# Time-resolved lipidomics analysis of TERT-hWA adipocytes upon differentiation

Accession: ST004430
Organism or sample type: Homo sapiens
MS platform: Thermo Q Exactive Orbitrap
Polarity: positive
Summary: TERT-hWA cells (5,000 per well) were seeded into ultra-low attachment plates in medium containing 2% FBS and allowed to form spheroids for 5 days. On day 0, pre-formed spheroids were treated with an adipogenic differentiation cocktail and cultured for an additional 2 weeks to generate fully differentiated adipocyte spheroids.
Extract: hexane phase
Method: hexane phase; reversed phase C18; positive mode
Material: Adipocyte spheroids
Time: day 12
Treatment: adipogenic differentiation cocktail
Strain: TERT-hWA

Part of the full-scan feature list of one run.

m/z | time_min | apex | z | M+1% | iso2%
812.7619 | 20.95 | 1.8e5 | - | - | -
780.7438 | 20.95 | 1.3e5 | - | - | -
573.8500 | 20.95 | 8.2e4 | - | - | -
366.2637 | 20.95 | 7.7e4 | - | - | -
553.4598 | 20.95 | 6.8e4 | - | - | -
264.9283 | 20.95 | 6.4e4 | - | - | -
406.2798 | 20.95 | 6.4e4 | - | - | -
841.6680 | 20.99 | 2.8e5 | 1 | 66 | -
940.8328 | 20.99 | 1.4e5 | - | - | -
569.4331 | 20.99 | 1.2e5 | - | - | -
441.2976 | 20.99 | 9.5e4 | - | - | -
306.2428 | 20.99 | 8.9e4 | - | - | -
301.9002 | 20.99 | 8.2e4 | - | - | -
832.7763 | 20.99 | 8.2e4 | - | - | -
374.0634 | 20.99 | 7.9e4 | - | - | -
393.2982 | 20.99 | 7.1e4 | - | - | -
587.5484 | 20.99 | 6.8e4 | - | - | -
685.4364 | 20.99 | 6.8e4 | - | - | -
867.6807 | 20.99 | 6.7e4 | - | - | -
351.0991 | 20.99 | 6.7e4 | - | - | -
799.6795 | 21.03 | 3.6e5 | 1 | 59 | -
857.7005 | 21.03 | 2.7e5 | 1 | 55 | -
505.8631 | 21.03 | 1.0e5 | - | - | -
957.7886 | 21.03 | 9.6e4 | - | - | -
422.3263 | 21.03 | 8.0e4 | - | - | -
358.2504 | 21.03 | 7.4e4 | - | - | -
559.5169 | 21.03 | 7.2e4 | - | - | -
450.3577 | 21.03 | 6.9e4 | - | - | -
261.1100 | 21.03 | 6.7e4 | - | - | -
299.1465 | 21.03 | 6.1e4 | - | - | -
942.8451 | 21.03 | 5.9e4 | - | - | -
358.2013 | 21.08 | 1.8e5 | - | - | -
255.0586 | 21.08 | 1.1e5 | - | - | -
583.3781 | 21.08 | 9.9e4 | - | - | -
336.1285 | 21.08 | 7.8e4 | - | - | -
986.9107 | 21.12 | 4.0e5 | 1 | 63 | 24
902.9102 | 21.12 | 2.4e5 | 1 | 60 | -
975.7591 | 21.12 | 2.4e5 | 1 | 59 | -
972.8964 | 21.12 | 2.0e5 | 1 | 62 | -
902.8900 | 21.12 | 1.4e5 | 1 | 63 | -
